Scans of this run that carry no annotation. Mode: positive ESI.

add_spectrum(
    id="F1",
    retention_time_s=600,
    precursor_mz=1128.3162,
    masses=[207.032,221.084,281.051,295.103,341.018,355.070,369.122,415.036,429.089,503.107,577.127,651.145,1111.290,1128.315],
    heights=[7,28,37,15,18,100,10,9,114,40,13,6,32,999]
)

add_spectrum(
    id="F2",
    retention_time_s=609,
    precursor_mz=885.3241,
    masses=[579.823,580.830,581.836,582.839,611.880,612.886,613.893,614.896],
    heights=[81,999,585,53,42,570,283,26]
)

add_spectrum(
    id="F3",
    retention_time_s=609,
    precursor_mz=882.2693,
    masses=[576.807,577.811,577.853,578.817,579.790,579.822,580.833,581.831,582.832,608.863,609.865,610.871,611.881,612.878,613.889,822.432,882.267],
    heights=[18,176,8,151,9,110,74,41,8,16,80,100,45,37,27,7,999]
)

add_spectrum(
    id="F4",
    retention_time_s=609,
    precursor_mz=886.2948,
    masses=[580.828,581.835,582.839,612.887,613.892,614.895,886.294],
    heights=[49,572,59,24,302,29,999]
)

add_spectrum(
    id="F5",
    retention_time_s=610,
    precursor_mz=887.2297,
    masses=[580.810,580.834,581.833,582.837,583.841,612.885,613.896,614.898,887.230],
    heights=[10,8,174,350,32,19,77,178,999]
)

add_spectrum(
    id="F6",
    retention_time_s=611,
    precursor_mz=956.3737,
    masses=[59.060,88.114,849.544,926.135,939.748,939.814,956.368],
    heights=[7,87,14,15,144,44,999]
)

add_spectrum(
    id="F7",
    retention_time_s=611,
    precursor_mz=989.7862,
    masses=[281.051,327.289,341.018,355.064,371.101,429.084,445.125,822.521,852.550,864.572,894.524,904.658,904.774,908.521,908.556,908.582,954.600,954.647,972.625,986.438,989.800],
    heights=[168,54,37,217,487,114,58,29,29,88,120,211,30,452,53,30,440,54,156,188,999]
)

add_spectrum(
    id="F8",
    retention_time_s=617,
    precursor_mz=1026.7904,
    masses=[221.095,267.002,281.054,282.053,355.070,371.105,429.088,430.097,445.117,715.398,948.557,949.665,963.629,963.673,966.501,966.551,966.782,990.750,1008.640,1009.716,1009.757,1026.784],
    heights=[28,30,69,45,266,210,116,33,146,57,66,74,41,41,41,33,83,34,34,110,119,999]
)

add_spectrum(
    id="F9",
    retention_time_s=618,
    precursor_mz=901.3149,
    masses=[595.858,596.858,597.865,598.870,612.886,613.892,901.319],
    heights=[12,375,191,17,180,108,999]
)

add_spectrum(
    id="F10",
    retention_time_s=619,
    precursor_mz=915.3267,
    masses=[609.868,610.873,611.880,612.886,613.892,614.896,915.334],
    heights=[52,490,510,336,135,20,999]
)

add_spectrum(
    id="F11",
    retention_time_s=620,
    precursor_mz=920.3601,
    masses=[612.885,613.892,614.895,615.898,616.904,920.352],
    heights=[20,267,537,564,40,999]
)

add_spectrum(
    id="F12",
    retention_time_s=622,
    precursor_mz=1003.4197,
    masses=[100.113,102.129,103.089,103.132,918.278,921.298],
    heights=[23,683,28,109,59,999]
)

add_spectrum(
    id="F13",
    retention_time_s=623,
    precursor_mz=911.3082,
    masses=[605.841,606.847,607.855,608.859,609.866,610.873,611.879,612.885,613.895,614.896,911.309],
    heights=[18,222,245,238,185,141,103,59,18,5,999]
)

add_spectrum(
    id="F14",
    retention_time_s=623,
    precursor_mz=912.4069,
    masses=[606.849,607.855,608.862,609.868,610.875,611.880,612.885,613.889],
    heights=[84,839,999,873,670,468,295,130]
)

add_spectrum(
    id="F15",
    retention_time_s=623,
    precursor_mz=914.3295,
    masses=[608.862,609.867,610.874,611.880,612.887,613.891,614.895,914.328],
    heights=[50,393,485,370,217,91,14,999]
)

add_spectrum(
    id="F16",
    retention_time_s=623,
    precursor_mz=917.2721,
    masses=[611.881,612.885,613.892,614.896],
    heights=[185,999,732,114]
)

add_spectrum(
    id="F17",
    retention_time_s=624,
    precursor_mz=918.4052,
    masses=[611.885,612.885,613.890,614.898,615.895,915.410],
    heights=[40,302,999,304,28,21]
)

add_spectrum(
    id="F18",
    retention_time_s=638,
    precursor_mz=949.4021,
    masses=[611.881,612.886,613.893,614.897,643.937,644.944,645.949,646.954,949.404],
    heights=[13,171,101,8,26,343,190,15,999]
)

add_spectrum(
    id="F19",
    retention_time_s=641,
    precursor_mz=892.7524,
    masses=[323.100,351.125,575.380,799.638,815.627,827.661,845.676,857.709,875.719,892.744],
    heights=[183,20,333,20,88,999,67,962,166,693]
)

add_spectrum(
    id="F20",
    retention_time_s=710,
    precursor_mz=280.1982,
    masses=[98.975,99.980,113.060,149.023,150.027,158.995,159.033,159.907,160.000,160.036,160.987,179.082,196.107,201.047,202.049,206.086,220.023,220.056,220.094,238.155,263.149,280.202],
    heights=[999,263,118,559,558,356,526,96,385,464,79,90,77,219,438,94,97,214,175,191,151,687]
)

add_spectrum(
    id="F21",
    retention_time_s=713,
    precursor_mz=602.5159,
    masses=[88.113,525.218,537.262,555.271,602.520],
    heights=[536,44,23,20,999]
)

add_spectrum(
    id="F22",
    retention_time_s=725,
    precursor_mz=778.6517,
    masses=[116.144,193.017,209.012,221.048,237.041,461.294,473.329,489.328,579.537,713.581,725.608,731.587,743.622,760.646,761.631,778.656],
    heights=[92,35,23,190,29,73,307,31,26,47,111,30,999,27,118,898]
)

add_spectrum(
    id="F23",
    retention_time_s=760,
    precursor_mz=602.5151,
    masses=[88.113,525.219,537.253,602.515],
    heights=[569,31,23,999]
)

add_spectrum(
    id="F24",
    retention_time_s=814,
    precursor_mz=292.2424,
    masses=[88.114,108.047,149.072,166.056,167.120,169.969,171.965,172.031,172.989,191.119,209.166,231.922,231.940,232.022,247.966,248.035,250.122,250.190,274.216,275.197,275.260,292.239],
    heights=[77,51,63,66,98,53,65,55,80,73,148,70,86,58,79,51,96,117,63,54,85,999]
)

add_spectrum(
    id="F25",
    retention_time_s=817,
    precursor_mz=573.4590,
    masses=[59.063,455.219,513.173,513.223,573.463],
    heights=[236,36,60,34,999]
)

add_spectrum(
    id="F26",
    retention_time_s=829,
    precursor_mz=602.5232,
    masses=[88.077,88.113,525.210,537.254,602.517],
    heights=[15,474,28,22,999]
)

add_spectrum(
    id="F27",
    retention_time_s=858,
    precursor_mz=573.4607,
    masses=[59.064,252.985,261.115,415.274,453.179,455.220,513.174,556.321,573.465],
    heights=[213,19,10,18,32,26,14,21,999]
)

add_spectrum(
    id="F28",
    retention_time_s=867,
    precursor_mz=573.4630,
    masses=[59.063,183.135,268.001,417.955,437.216,455.219,473.244,512.989,513.176,513.195,513.213,513.223,515.189,538.328,573.469],
    heights=[204,13,16,20,20,35,21,29,55,26,15,33,7,15,999]
)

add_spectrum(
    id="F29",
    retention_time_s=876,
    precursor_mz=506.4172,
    masses=[88.114,116.144,453.202,471.231,506.417],
    heights=[310,999,43,101,398]
)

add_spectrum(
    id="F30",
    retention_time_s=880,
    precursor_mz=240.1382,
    masses=[84.082,85.040,105.037,114.031,119.987,127.087,149.026,153.105,157.972,177.056,179.994,180.978,195.120,198.086,198.122,198.950,223.108,240.134],
    heights=[37,301,19,19,15,540,61,34,60,21,18,489,13,38,51,19,20,999]
)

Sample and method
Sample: material: lipid standards; run type: standard; method: reversed-phase LC-MS, positive mode, QTOF
Study: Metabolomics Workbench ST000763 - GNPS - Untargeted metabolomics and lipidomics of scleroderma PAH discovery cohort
